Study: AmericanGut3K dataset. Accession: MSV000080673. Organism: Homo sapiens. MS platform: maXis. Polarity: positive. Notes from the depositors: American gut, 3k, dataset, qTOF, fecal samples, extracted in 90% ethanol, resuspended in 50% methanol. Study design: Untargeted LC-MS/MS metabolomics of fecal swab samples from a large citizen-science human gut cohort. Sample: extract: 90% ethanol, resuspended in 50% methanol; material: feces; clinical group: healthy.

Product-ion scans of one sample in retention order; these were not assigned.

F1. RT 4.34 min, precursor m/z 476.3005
119.0871=0.119
139.1109=0.113
192.8998=0.123
197.1309=0.147
198.1396=0.140
202.1805=0.116
213.0895=0.123
213.1596=0.109
235.1403=0.130
239.1690=0.109
281.0934=0.119
318.9987=0.123
324.6792=0.106
325.2535=0.208
335.2362=0.136
337.2583=0.109
353.2313=0.136
361.1354=0.113
375.1025=0.109
380.3125=0.109
429.3483=0.109
476.3042=1.000

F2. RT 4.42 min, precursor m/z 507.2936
83.0492=0.050
145.1145=0.052
169.0354=0.104
187.1033=0.052
210.9660=0.070
224.1116=0.072
257.1657=0.087
287.1192=0.059
301.1942=0.052
304.0647=0.063
305.1304=0.054
345.1215=0.052
370.4137=0.080
383.0220=0.054
421.2523=0.057
429.2279=0.070
443.1452=0.059
455.3415=0.059
463.7331=0.061
488.2867=0.057
505.2491=0.087
505.3368=1.000

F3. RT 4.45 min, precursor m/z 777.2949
113.9566=0.082
133.0850=0.097
169.0214=0.100
189.0200=0.085
193.0460=0.109
206.1296=0.091
215.0310=0.088
265.9414=0.085
281.1069=0.079
289.1731=0.118
298.1724=0.079
302.1256=0.091
303.1753=0.106
360.0863=0.094
394.2597=0.085
571.1022=0.085
687.1086=0.082
689.7370=0.115
756.3165=0.097
774.3338=0.136
775.6151=0.085
777.2951=1.000

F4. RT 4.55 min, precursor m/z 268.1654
118.9979=0.640
123.1178=0.880
136.0623=0.520
136.9289=0.560
137.0990=0.400
144.0800=0.440
160.0741=1.000
167.0329=0.600
183.1020=0.480
184.0793=0.460
193.9844=0.680
196.0764=0.560
198.0960=0.520
204.8407=0.560
204.9825=0.360
240.1797=0.380
261.9298=0.660

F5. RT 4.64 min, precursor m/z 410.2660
88.0751=0.057
151.9780=0.101
165.0914=0.126
200.1714=0.072
211.0545=0.085
211.1334=0.066
215.0794=0.050
216.9336=0.060
219.1731=0.060
227.1112=0.060
228.1235=0.148
244.1630=0.060
257.0164=0.094
292.9262=0.066
345.1559=0.085
354.2501=0.069
370.8847=0.053
371.2794=0.069
390.2904=0.107
391.3094=0.060
410.2627=1.000

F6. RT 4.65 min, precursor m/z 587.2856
114.8766=0.050
132.0854=0.032
141.1302=0.030
155.0993=0.038
224.1580=0.028
234.1240=0.030
240.1232=0.072
255.1530=0.047
256.1200=0.065
282.1659=0.033
289.1541=0.036
299.1383=0.648
300.1424=0.065
301.1544=0.074
302.1512=0.039
304.1342=0.032
319.1727=0.038
345.1951=0.047
445.7527=0.041
465.2277=0.058
558.2039=0.029
587.2874=1.000

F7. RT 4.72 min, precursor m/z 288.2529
76.9269=0.013
83.0873=0.013
88.0762=0.058
97.9920=0.013
102.0543=0.017
131.0861=0.013
149.0939=0.009
159.1140=0.013
160.0482=0.011
178.0882=0.015
192.9932=0.015
205.0353=0.011
216.9818=0.010
230.0470=0.019
242.2499=0.132
243.2562=0.024
247.1156=0.009
258.8945=0.011
260.1253=0.020
270.2477=0.014
271.2501=0.016
288.2540=1.000

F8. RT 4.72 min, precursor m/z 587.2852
89.0593=0.072
135.1230=0.064
164.0597=0.066
188.1100=0.093
212.1299=0.180
227.1272=0.058
253.1335=0.062
255.1140=0.078
281.1332=0.058
282.1270=0.072
287.1369=0.076
299.1383=0.531
300.1511=0.097
326.1584=0.064
332.1854=0.066
410.0686=0.056
420.2354=0.058
439.2066=0.078
527.8238=0.066
558.0094=0.074
584.2656=0.079
587.2883=1.000

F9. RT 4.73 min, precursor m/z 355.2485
99.0812=0.074
113.9606=0.047
137.0080=0.056
144.1014=0.056
173.1292=0.067
181.0858=0.083
185.0208=0.063
213.0792=0.051
220.1814=0.096
256.1243=0.047
274.1430=0.072
277.2163=0.056
283.1129=0.054
310.8621=0.056
332.2998=0.065
334.1277=0.067
335.1341=0.049
339.2239=0.043
339.2991=0.051
353.2091=0.051
353.2645=0.094
355.2474=1.000

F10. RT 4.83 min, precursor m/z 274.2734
123.0956=0.019
156.1392=0.027
163.2123=0.014
172.0760=0.018
184.0707=0.024
190.1201=0.016
191.9397=0.017
192.8619=0.027
210.9150=0.026
213.1086=0.015
229.0928=0.026
229.9433=0.021
230.2282=0.021
232.7711=0.016
235.0854=0.013
256.2639=0.049
259.1692=0.021
272.1697=0.031
274.2743=1.000

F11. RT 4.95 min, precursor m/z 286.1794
116.0699=0.080
131.0468=0.089
132.0418=0.089
141.0672=0.086
146.0592=0.086
151.1009=0.125
158.0599=0.125
159.0663=0.269
162.0517=0.128
163.0569=0.122
172.0803=0.125
175.0614=0.095
183.0706=0.171
184.0732=0.174
196.0730=0.391
200.1027=0.092
201.0488=0.293
238.1338=0.089
262.1732=0.092
281.8786=0.089
284.1591=0.196
286.1795=1.000

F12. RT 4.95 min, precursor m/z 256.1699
130.0651=0.044
143.8329=0.030
145.0548=0.035
159.0652=0.352
160.0711=0.033
168.0834=0.045
169.9331=0.026
172.0759=0.278
173.0883=0.027
184.0756=0.257
185.0842=0.189
186.0915=0.068
193.1528=0.038
197.1495=0.023
211.9887=0.024
231.8964=0.045
256.1683=1.000

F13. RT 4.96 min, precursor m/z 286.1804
116.0661=0.149
156.0791=0.057
158.0596=0.134
160.0738=0.090
162.0551=0.166
172.0766=0.354
173.0868=0.111
175.0652=0.084
176.0684=0.071
184.0759=0.256
185.0802=0.054
198.0933=0.059
200.1071=0.059
201.0578=0.226
209.0835=0.092
210.0877=0.132
210.2188=0.065
211.0912=0.065
217.0744=0.057
240.2253=0.059
284.1669=0.130
286.1799=1.000

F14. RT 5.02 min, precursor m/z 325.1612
81.0698=0.080
119.0831=0.077
120.0584=0.091
123.1149=0.162
178.0999=0.077
192.9819=0.063
203.1380=0.063
212.0147=0.074
213.1722=0.060
243.1510=0.103
251.1839=0.097
254.1408=0.083
263.1626=0.157
264.1574=0.091
265.1329=0.054
321.3969=0.054
323.1806=0.356
323.2476=0.066
325.1644=1.000

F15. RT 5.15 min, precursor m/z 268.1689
98.9827=0.035
123.1119=0.013
136.0663=0.020
158.0564=0.014
159.0671=0.131
160.0722=0.024
167.0760=0.026
172.0766=0.023
183.0674=0.089
184.0702=0.056
196.0738=0.074
196.9104=0.018
197.0822=0.041
198.0879=0.027
207.1467=0.014
210.0903=0.182
211.0955=0.143
212.1049=0.035
225.1100=0.017
253.8921=0.016
259.1156=0.015
268.1695=1.000

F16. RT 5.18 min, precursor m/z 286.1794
132.0820=0.012
146.0598=0.033
154.0659=0.014
156.0755=0.026
158.0618=0.029
159.0667=0.028
162.0562=0.054
170.0947=0.018
172.0750=0.043
174.0573=0.023
183.1058=0.012
184.0764=0.124
185.0833=0.065
186.0520=0.020
186.0872=0.018
187.0604=0.025
188.0686=0.021
198.0922=0.064
202.0843=0.014
226.1247=0.021
240.1382=0.025
286.1792=1.000

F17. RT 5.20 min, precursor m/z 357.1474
81.0675=0.087
86.0664=0.063
135.1109=0.113
151.9768=0.080
207.0991=0.077
219.1368=0.107
251.1480=0.083
255.2037=0.073
283.1949=0.097
293.1511=0.077
314.1831=0.073
323.1240=0.070
331.1930=0.127
332.1982=0.077
333.2015=0.197
337.2643=0.060
342.2614=0.073
355.2184=0.097
355.2868=0.083
357.1469=1.000

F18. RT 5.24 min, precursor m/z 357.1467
107.0438=0.068
147.1174=0.060
159.0013=0.071
161.1316=0.148
197.1273=0.063
239.1784=0.055
264.8520=0.055
299.2023=0.074
314.1887=0.104
323.1974=0.047
331.1382=0.058
338.2592=0.096
340.2427=0.077
355.0439=0.077
355.1992=0.153
355.2534=0.093
357.1474=1.000

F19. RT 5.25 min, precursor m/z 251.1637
81.9168=0.079
137.0916=0.033
157.1864=0.035
186.8794=0.046
195.1040=0.173
196.1048=0.102
209.9479=0.083
224.8848=0.069
239.0388=0.058
241.1295=0.067
251.1662=1.000

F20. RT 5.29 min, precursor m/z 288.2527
99.0743=0.040
102.0587=0.105
109.1016=0.035
116.0694=0.195
147.0601=0.045
156.0866=0.076
160.0746=0.059
162.0563=0.081
171.0696=0.037
172.0780=0.045
174.0542=0.052
184.0758=0.179
185.0800=0.050
198.0922=0.056
212.1049=0.050
226.2160=0.316
227.2162=0.068
227.2608=0.050
228.1372=0.044
231.1115=0.039
286.1804=0.410
288.2516=1.000

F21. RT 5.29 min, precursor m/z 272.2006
86.0564=0.027
100.0781=0.106
158.0609=0.062
159.0661=0.149
160.0676=0.039
161.0791=0.028
167.0735=0.039
172.0742=0.174
174.8989=0.032
182.9669=0.034
184.0508=0.034
184.0757=0.261
185.0878=0.092
186.0871=0.119
197.0898=0.045
235.1466=0.032
242.0959=0.047
254.2498=0.777
255.2224=0.032
255.2480=0.243
270.1808=0.119
272.1992=1.000

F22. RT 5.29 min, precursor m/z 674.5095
81.0689=0.207
84.0877=0.201
87.0444=0.136
95.0464=0.189
117.0921=0.237
138.1240=0.172
159.1367=0.136
182.1074=0.213
183.1675=0.195
184.1378=0.148
214.0885=0.189
354.2386=0.160
360.1440=0.154
558.0021=0.154
586.7180=0.154
592.2353=0.177
632.7791=0.166
653.3871=0.148
654.4540=0.142
671.3564=0.183
671.3954=0.249
674.5078=1.000

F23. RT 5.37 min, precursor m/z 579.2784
129.0690=0.179
131.0900=0.084
142.9326=0.081
160.9561=0.084
173.0759=0.084
182.0229=0.095
237.0807=0.112
279.1215=0.078
289.1992=0.112
399.2024=0.074
441.2896=0.078
459.2368=0.196
519.2536=0.084
523.2329=0.074
527.7933=0.105
541.7036=0.078
555.2255=0.081
558.3394=0.084
565.2363=0.095
577.3615=0.132
577.4313=0.132
579.2800=1.000

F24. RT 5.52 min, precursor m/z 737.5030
114.0482=0.028
129.0688=0.028
147.1157=0.049
169.1193=0.035
199.1591=0.032
227.0891=0.035
273.0497=0.031
297.2061=0.040
319.1666=0.029
331.6510=0.035
371.1797=0.038
375.7756=0.030
387.1576=0.031
439.2081=0.034
529.7177=0.031
600.3271=0.028
616.1282=0.028
649.0284=0.028
679.3039=0.042
734.4515=0.028
735.4331=0.055
737.5049=1.000

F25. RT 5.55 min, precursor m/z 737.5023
90.0647=0.031
125.0975=0.026
177.1123=0.021
180.0139=0.024
183.1780=0.025
195.1201=0.021
214.0934=0.024
228.2078=0.023
229.1601=0.024
254.8673=0.025
339.2454=0.021
387.0321=0.025
413.2603=0.025
443.1078=0.023
659.4160=0.021
683.9163=0.023
699.0250=0.022
717.3197=0.025
734.5469=0.042
735.4329=0.031
735.5983=0.025
737.5040=1.000

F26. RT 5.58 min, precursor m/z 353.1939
93.0684=0.033
95.0866=0.097
96.0811=0.036
109.0998=0.066
140.1450=0.032
151.1494=0.070
154.1335=0.048
177.1107=0.033
179.0862=0.032
188.9248=0.031
215.1230=0.027
231.1368=0.037
281.1149=0.038
286.8556=0.042
293.1751=0.149
294.1824=0.089
319.2404=0.037
322.0843=0.028
327.9516=0.033
336.2836=0.031
351.2131=0.159
353.1943=1.000

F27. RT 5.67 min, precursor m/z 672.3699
133.1035=0.091
144.0625=0.118
162.0750=0.988
173.0194=0.091
265.2569=0.121
298.8176=0.088
330.8547=0.097
339.2862=0.852
340.2912=0.142
349.1792=0.242
373.2186=0.088
398.7766=0.091
435.2588=0.085
490.2496=0.106
513.3068=0.103
540.0381=0.088
550.2328=0.088
609.2955=0.203
669.3100=0.618
669.3620=0.146
670.3139=0.212
672.3727=1.000

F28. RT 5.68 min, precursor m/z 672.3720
133.0844=0.072
162.0745=0.590
189.1024=0.057
227.1756=0.057
247.0532=0.057
287.2010=0.057
313.7302=0.058
321.2783=0.054
339.2869=0.587
340.2882=0.132
349.1801=0.082
350.1826=0.082
475.2902=0.078
493.2983=0.106
494.2950=0.081
511.3055=0.062
598.6381=0.057
623.1558=0.064
669.3144=0.299
670.0644=0.082
670.3153=0.150
672.3719=1.000

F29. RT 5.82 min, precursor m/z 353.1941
85.0596=0.062
89.0550=0.086
95.0818=0.062
144.1019=0.062
151.1449=0.118
169.1330=0.121
186.0604=0.111
195.1187=0.090
243.2137=0.100
274.1068=0.062
291.1900=0.059
293.1715=0.177
331.3004=0.090
336.2436=0.055
350.3244=0.093
350.8066=0.083
351.2121=0.201
351.3026=0.069
353.1950=1.000

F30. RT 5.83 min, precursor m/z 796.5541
107.0515=0.055
133.0861=0.036
160.1173=0.039
175.0987=0.042
230.1040=0.051
231.1819=0.056
232.1365=0.048
339.2891=0.062
356.2505=0.038
357.1676=0.055
387.2573=0.051
455.4512=0.036
457.3393=0.039
476.2708=0.083
685.0353=0.055
790.7524=0.044
793.3821=0.067
793.4757=0.039
793.5734=0.059
794.4974=0.048
794.5751=0.048
796.5479=1.000

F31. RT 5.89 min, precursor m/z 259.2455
86.0633=0.015
90.0528=0.028
187.2182=0.014
212.2364=0.179
213.2181=0.016
213.2491=0.029
230.2467=1.000
231.2484=0.111
240.2325=0.472
241.2345=0.097
242.2390=0.013
252.9054=0.013
252.9914=0.019
259.2467=0.359

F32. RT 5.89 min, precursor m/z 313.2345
109.1000=0.020
111.1165=0.025
135.0789=0.028
137.1342=0.019
150.1353=0.017
162.0572=0.019
177.1280=0.017
179.1389=0.016
184.0738=0.037
193.1540=0.025
198.0852=0.022
199.0953=0.016
200.1400=0.022
220.0982=0.018
240.1475=0.017
246.9428=0.016
254.0065=0.025
257.8583=0.025
261.2236=0.021
279.2355=0.021
293.8065=0.024
313.2341=1.000

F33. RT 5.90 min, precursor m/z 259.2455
85.1002=0.020
90.0624=0.022
167.0540=0.021
178.9999=0.018
206.9947=0.016
212.2380=0.193
213.2383=0.019
214.2149=0.017
217.1582=0.019
228.2328=0.019
230.2465=1.000
231.2482=0.209
232.2562=0.040
232.9593=0.015
240.2313=0.292
241.2367=0.115
242.2414=0.032
259.2451=0.395

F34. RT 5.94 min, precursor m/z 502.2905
124.0797=0.076
133.1013=0.067
153.1280=0.216
161.1007=0.071
171.1348=0.073
195.0029=0.078
228.9876=0.078
241.1217=0.069
279.0439=0.076
279.2327=0.078
339.2917=0.290
340.2987=0.067
415.1855=0.184
417.1896=0.067
431.1641=0.076
433.1918=0.073
441.2281=0.067
451.2018=0.098
459.2484=0.665
460.2528=0.214
500.3816=0.088
502.2925=1.000

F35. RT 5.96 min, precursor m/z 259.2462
83.0833=0.015
85.1000=0.017
86.0580=0.017
118.9186=0.023
149.1362=0.022
212.2355=0.071
213.2389=0.024
224.9481=0.025
228.7519=0.014
230.2465=1.000
230.9233=0.025
230.9642=0.033
231.2523=0.139
232.2587=0.019
239.1253=0.015
240.1924=0.012
240.2322=0.461
241.2365=0.092
242.2307=0.013
259.2464=0.151

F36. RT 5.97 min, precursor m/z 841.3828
167.0867=0.065
181.1048=0.106
279.2106=0.257
339.2260=0.090
385.1795=0.083
440.2334=0.069
479.2603=0.061
481.2504=0.113
502.3102=0.062
541.2872=0.074
542.2975=0.079
602.3377=0.074
721.3582=0.093
722.3221=0.077
781.3546=0.152
782.3830=0.072
783.3755=0.126
811.0084=0.075
838.4109=0.082
839.4000=0.224
839.4521=0.188
841.3885=1.000

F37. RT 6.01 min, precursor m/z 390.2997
99.0393=0.074
119.0716=0.079
126.0627=0.079
133.1006=0.076
141.0851=0.079
147.1132=0.145
149.1306=0.064
151.1140=0.093
174.1287=0.086
177.1548=0.066
189.1593=0.111
207.1425=0.135
298.9708=0.081
337.2774=0.066
339.2129=0.081
354.2365=0.066
354.2793=0.162
357.2005=0.081
358.2891=0.113
370.3318=0.081
387.2231=0.076
390.2938=1.000

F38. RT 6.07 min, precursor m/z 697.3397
89.0581=0.076
159.1133=0.042
171.1195=0.042
239.7784=0.027
385.1768=0.029
397.2375=0.051
458.2525=0.030
507.5916=0.030
517.2774=0.068
518.2916=0.047
552.5309=0.048
575.2991=0.034
576.3254=0.039
577.3021=0.182
578.3002=0.039
634.3245=0.031
635.3433=0.031
637.3235=0.209
638.3200=0.100
694.3461=0.043
695.3666=0.253
697.3419=1.000

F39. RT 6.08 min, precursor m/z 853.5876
90.0596=0.050
97.0983=0.035
103.0504=0.040
118.0978=0.041
144.0750=0.037
171.0350=0.037
177.1141=0.050
177.1647=0.040
201.0985=0.040
212.9207=0.036
317.1640=0.039
341.2100=0.043
385.1718=0.042
469.3014=0.035
494.8224=0.036
495.0908=0.036
512.2849=0.037
513.1290=0.041
692.3999=0.044
835.1708=0.039
851.2228=0.044
853.5873=1.000

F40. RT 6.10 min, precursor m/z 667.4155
89.0582=1.000
102.0648=0.228
121.0629=0.283
133.0833=0.466
144.0817=0.256
159.1239=0.274
165.0923=0.238
177.1125=0.320
178.1239=0.279
243.1532=0.324
247.2074=0.301
254.1497=0.324
265.1616=0.279
291.2307=0.242
309.1891=0.256
337.2165=0.384
451.2237=0.242
495.2673=0.242
551.3036=0.260
664.1179=0.379
665.4315=0.594
665.7605=0.520

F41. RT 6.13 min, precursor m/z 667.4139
85.1012=0.263
89.0584=0.482
121.0631=0.207
131.0679=0.155
133.0851=0.939
144.0766=0.228
165.0911=0.193
166.0902=0.217
177.1109=0.308
221.1390=0.158
232.1326=0.300
247.2060=0.230
265.1638=0.193
291.2296=0.172
407.2023=0.237
451.2309=0.217
496.2664=0.147
659.7412=0.172
660.0853=0.213
665.4344=0.325
665.7539=0.299
667.4139=1.000

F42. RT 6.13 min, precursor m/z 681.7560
87.0425=0.202
89.0593=0.493
121.0633=0.162
133.0846=0.471
144.0785=0.154
165.0891=0.151
166.0930=0.115
177.1113=0.287
221.1370=0.187
232.1290=0.118
243.1505=0.225
247.2107=0.113
248.2033=0.104
291.2294=0.241
407.2069=0.237
451.2230=0.143
539.2849=0.108
675.0901=0.132
678.4425=0.110
679.1265=0.127
680.0922=0.472
681.7540=1.000

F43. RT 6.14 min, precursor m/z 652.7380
87.0429=0.186
89.0583=1.000
102.0661=0.181
121.0630=0.186
124.0785=0.201
133.0841=0.872
144.0780=0.186
166.0900=0.324
177.1113=0.371
188.1028=0.199
210.1199=0.215
221.1387=0.314
243.1494=0.231
247.2102=0.210
291.2316=0.307
407.2032=0.414
451.2317=0.324
645.7493=0.241
646.7288=0.183
650.7489=0.688
651.0805=0.660
652.7342=0.917

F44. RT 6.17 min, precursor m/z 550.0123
85.0996=0.238
87.0427=0.172
89.0595=0.850
121.0629=0.165
124.0799=0.146
127.1465=0.189
133.0852=1.000
144.0771=0.153
166.0895=0.272
177.1119=0.506
188.1040=0.142
221.1388=0.190
232.1278=0.254
247.2056=0.251
291.2315=0.304
311.1982=0.155
333.7195=0.161
407.2042=0.201
451.2301=0.274
495.2619=0.208
543.9943=0.224
550.0064=0.386

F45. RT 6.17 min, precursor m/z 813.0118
89.0584=0.239
113.0593=0.063
121.0625=0.079
124.0810=0.065
133.0848=0.720
135.0814=0.088
147.0792=0.121
166.0906=0.079
175.0962=0.173
177.1136=0.325
199.1253=0.071
219.1180=0.071
221.1374=0.109
247.2047=0.311
265.1579=0.086
291.2333=0.176
802.0255=0.069
802.5124=0.080
804.4996=0.091
810.5316=0.592
811.0364=0.521
813.0097=1.000

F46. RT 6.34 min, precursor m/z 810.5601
87.0430=0.060
89.0584=0.258
121.0630=0.062
131.0691=0.080
133.0865=0.565
135.0811=0.046
177.1101=0.056
243.1142=0.067
247.2069=0.137
289.2174=0.053
291.2316=0.266
435.2230=0.061
437.1946=0.112
509.3239=0.056
551.2938=0.064
729.4157=0.063
749.4100=0.088
793.5414=0.058
807.4537=0.091
808.0023=0.057
808.4352=0.134
810.5597=1.000

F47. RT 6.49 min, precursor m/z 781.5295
89.0614=0.017
133.0850=0.013
155.1020=0.011
158.1048=0.009
177.1168=0.019
178.0771=0.008
185.0803=0.009
243.1503=0.009
292.2416=0.010
302.2903=0.012
315.1919=0.007
333.1166=0.008
357.2668=0.011
678.8804=0.008
734.5512=0.008
777.5706=0.049
778.4663=0.009
778.5812=0.022
778.9875=0.013
779.4425=0.010
779.5264=0.009
781.5300=1.000

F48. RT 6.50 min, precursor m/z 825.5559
89.0579=0.019
90.0610=0.018
101.0247=0.009
135.1070=0.011
157.1095=0.009
243.2902=0.009
245.1341=0.011
583.3522=0.012
584.3295=0.010
643.2074=0.009
688.4976=0.009
689.4001=0.009
703.3593=0.019
743.0018=0.012
754.2974=0.009
763.3970=0.013
805.5557=0.009
821.6055=0.062
822.4695=0.014
822.5953=0.050
823.4055=0.101
825.5576=1.000

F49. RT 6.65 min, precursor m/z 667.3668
89.0429=0.052
147.1246=0.063
166.0870=0.097
177.1105=0.052
215.1712=0.064
217.1958=0.066
286.2398=0.060
371.0309=0.061
469.7003=0.061
487.2997=0.111
547.3218=0.234
548.3289=0.097
605.3719=0.066
607.3367=0.261
607.3763=0.092
608.3428=0.053
636.8737=0.052
663.4674=0.098
664.4731=0.113
665.3881=0.377
665.4758=0.097
667.3712=1.000

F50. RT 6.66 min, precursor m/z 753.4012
133.0887=0.233
135.1211=0.157
177.1135=0.116
242.2837=0.116
320.1801=0.153
321.2180=0.140
333.2245=0.189
341.3181=0.165
391.2743=0.161
449.3254=0.137
453.3023=0.177
573.3431=0.478
628.1165=0.124
632.3879=0.140
633.3636=0.193
690.0805=0.140
691.3970=0.157
693.4069=0.442
750.4142=0.265
751.4042=0.779
751.4640=0.606
751.5173=1.000

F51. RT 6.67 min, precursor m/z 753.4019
133.0844=0.076
187.1477=0.076
199.1464=0.101
210.1507=0.050
215.1780=0.111
263.0966=0.059
453.2958=0.071
569.3466=0.053
573.3447=0.170
574.3469=0.084
590.8545=0.052
633.3561=0.145
634.3542=0.064
691.3676=0.076
691.4114=0.102
693.3844=0.316
694.3867=0.067
695.3816=0.055
750.4266=0.123
751.4185=0.289
751.5145=0.299
753.4083=1.000

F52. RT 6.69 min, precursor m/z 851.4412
79.0552=0.097
92.0564=0.092
106.0779=0.078
188.1505=0.080
197.1409=0.087
399.3172=0.092
418.1986=0.071
434.1839=0.102
469.3356=0.073
491.3095=0.142
491.8062=0.071
492.2782=0.076
551.3309=0.097
611.3790=0.078
731.3857=0.106
791.4084=0.177
792.4321=0.104
831.2573=0.090
847.5369=0.163
848.6049=0.104
849.4415=0.095
851.4462=1.000

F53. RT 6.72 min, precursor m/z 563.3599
89.0556=0.071
133.0812=0.132
144.0774=0.147
155.1046=0.095
177.1174=0.088
223.1587=0.073
227.0832=0.066
232.1336=0.071
257.1897=0.061
279.2039=0.066
279.7081=0.061
308.2666=0.068
320.2663=0.061
377.2088=0.061
439.2474=0.073
545.4187=0.076
552.3633=0.102
560.4376=0.066
560.6586=0.103
560.8792=0.151
561.3882=0.176
563.3640=1.000

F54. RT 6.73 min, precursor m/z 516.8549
85.1009=0.189
89.0584=1.000
124.0798=0.155
133.0841=0.772
166.0894=0.219
177.1131=0.378
210.1144=0.399
271.2582=0.202
276.1589=0.163
279.2010=0.155
314.0596=0.163
323.2319=0.159
406.2487=0.142
417.2428=0.296
419.1511=0.142
420.2282=0.206
461.1407=0.210
505.8543=0.279
508.3473=0.163
508.8404=0.215
514.4951=0.163
516.8527=0.781

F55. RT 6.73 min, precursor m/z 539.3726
85.0956=0.166
89.0578=0.197
103.0409=0.157
120.0736=0.161
125.1299=0.166
133.0849=1.000
144.0730=0.157
147.0809=0.179
175.1257=0.157
179.1186=0.170
183.2186=0.256
195.1236=0.242
222.1411=0.157
257.1832=0.166
276.1590=0.296
279.7077=0.220
289.1598=0.292
341.1635=0.166
439.1835=0.224
530.3557=0.498
530.8617=0.838
539.3757=0.466

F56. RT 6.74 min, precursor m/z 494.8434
85.1021=0.233
89.0581=0.744
133.0847=1.000
155.0995=0.405
166.0901=0.233
177.1107=0.421
188.1038=0.233
199.1251=0.190
221.1380=0.229
232.1303=0.304
254.1034=0.176
271.2635=0.190
375.2510=0.474
384.2383=0.238
395.2386=0.323
395.7262=0.188
433.2890=0.195
435.2723=0.476
484.8508=0.176
486.3293=0.657
493.3113=0.744
494.8447=0.362

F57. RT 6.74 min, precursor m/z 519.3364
89.0587=0.147
100.8598=0.035
113.1331=0.048
133.0867=0.062
144.0815=0.035
164.1032=0.035
177.1107=0.113
178.1116=0.046
188.1001=0.065
210.1164=0.175
276.1590=0.040
279.2010=0.051
305.1536=0.040
333.1818=0.039
417.2408=0.050
421.2464=0.036
460.4122=0.052
508.3368=0.050
508.8463=0.082
516.8567=0.075
517.3536=0.048
519.3358=1.000

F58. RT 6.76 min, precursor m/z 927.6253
89.0581=0.065
133.0849=0.031
134.0905=0.058
149.1339=0.028
563.3661=0.030
568.3779=0.029
673.1043=0.033
685.3894=0.029
687.3936=0.027
745.4072=0.035
746.4203=0.045
806.4504=0.052
865.4586=0.042
923.5131=0.096
923.6740=0.116
924.4938=0.098
924.6160=0.041
924.6562=0.044
925.0024=0.026
925.4776=0.281
925.6901=0.042
927.6225=1.000

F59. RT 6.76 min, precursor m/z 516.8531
89.0621=1.000
100.1152=0.255
115.0791=0.255
117.0924=0.335
147.1176=0.315
166.0902=0.403
177.1148=0.557
186.1159=0.295
210.1143=0.738
222.1458=0.335
251.0521=0.315
254.1372=0.611
298.1809=0.315
301.2088=0.543
303.2172=0.423
315.2902=0.282
359.2104=0.275
371.2173=0.309
463.2539=0.322
506.3873=0.322
507.2780=0.282
508.3399=0.349

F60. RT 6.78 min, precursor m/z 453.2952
89.0582=0.247
102.0648=0.032
124.0807=0.068
133.0836=0.284
141.1627=0.035
144.0745=0.034
166.0917=0.184
177.1103=0.120
180.1438=0.037
188.1077=0.176
221.1420=0.079
232.1334=0.037
254.1463=0.036
267.1425=0.034
307.1744=0.066
332.9242=0.037
333.2594=0.032
351.2059=0.055
377.2029=0.035
442.8228=0.035
443.3152=0.033
453.2981=1.000

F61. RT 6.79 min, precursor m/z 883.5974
79.0529=0.009
133.0872=0.015
148.1181=0.009
195.1293=0.009
197.0246=0.010
391.1956=0.010
397.3717=0.013
455.4511=0.012
467.3071=0.012
514.4244=0.012
597.8945=0.011
666.3556=0.015
703.4401=0.010
817.4630=0.010
821.4506=0.011
879.4532=0.017
879.6459=0.062
880.4654=0.014
880.6000=0.029
880.6570=0.035
881.6475=0.012
883.5983=1.000

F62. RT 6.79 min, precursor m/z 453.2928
89.0369=0.027
89.0595=0.243
90.0630=0.040
99.1133=0.047
119.0815=0.027
133.0836=0.101
140.1074=0.025
144.0776=0.066
166.0893=0.046
177.1130=0.096
178.1200=0.028
188.1044=0.112
196.7694=0.033
210.1174=0.042
221.1430=0.046
232.1308=0.043
243.1568=0.029
347.1939=0.026
355.1970=0.025
437.2279=0.030
442.3009=0.051
453.2943=1.000

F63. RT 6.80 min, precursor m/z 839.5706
89.0572=0.008
117.0904=0.008
133.0980=0.011
221.1372=0.006
419.2363=0.006
467.2464=0.006
539.3334=0.006
557.3428=0.007
599.3557=0.014
657.3939=0.006
659.3721=0.009
719.4088=0.008
777.4363=0.009
779.4304=0.014
780.4064=0.006
835.4501=0.013
835.6202=0.067
836.4631=0.008
836.6196=0.045
837.4628=0.055
837.6176=0.010
839.5717=1.000
